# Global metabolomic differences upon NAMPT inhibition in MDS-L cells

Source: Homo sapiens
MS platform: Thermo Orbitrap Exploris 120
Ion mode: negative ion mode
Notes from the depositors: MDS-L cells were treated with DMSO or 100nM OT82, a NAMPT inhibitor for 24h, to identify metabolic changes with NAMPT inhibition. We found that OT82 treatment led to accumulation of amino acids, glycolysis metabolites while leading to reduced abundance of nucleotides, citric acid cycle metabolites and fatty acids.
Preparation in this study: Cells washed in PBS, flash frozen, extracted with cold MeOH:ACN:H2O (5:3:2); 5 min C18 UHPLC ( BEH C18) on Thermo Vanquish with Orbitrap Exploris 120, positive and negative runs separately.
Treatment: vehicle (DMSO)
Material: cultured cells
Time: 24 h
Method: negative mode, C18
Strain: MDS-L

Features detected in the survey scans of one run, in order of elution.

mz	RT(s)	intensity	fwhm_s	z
283.111	110	1.7e5	1	-
377.022	110	1.6e5	4	-
319.140	110	1.4e5	5	-
303.181	110	1.2e5	2	-
377.182	110	1.1e5	3	-
197.118	110	1.0e5	3	-
269.103	110	9.4e4	8	-
93.001	110	9.3e4	5	-
379.153	110	8.7e4	3	-
305.124	110	8.3e4	4	-
101.061	110	8.1e4	69	-
427.219	110	7.7e4	2	-
393.132	110	6.4e4	5	-
183.066	110	5.9e4	8	-
313.202	110	5.3e4	4	-
449.150	110	5.3e4	2	-
409.164	110	4.0e4	2	-
241.108	111	2.7e5	4	-
87.009	111	2.4e5	9	-
423.179	111	1.5e5	3	-
273.098	111	1.3e5	5	-
307.095	111	1.1e5	5	-
267.160	111	1.1e5	2	-
363.166	111	1.1e5	3	-
353.137	111	1.0e5	2	-
227.093	111	1.0e5	6	-
389.145	111	8.5e4	6	-
433.208	111	8.4e4	5	-
687.219	111	8.3e4	2	-
135.045	111	7.5e4	2	-
392.156	111	6.8e4	4	-
209.082	111	6.2e4	5	-
291.145	111	4.9e4	5	-
263.060	111	4.8e4	3	-
257.103	111	3.3e5	4	-
300.044	111	2.5e5	4	-
175.062	111	1.6e5	2	-
271.155	111	1.5e5	6	-
394.976	111	9.8e4	1	-
333.192	111	8.9e4	5	-
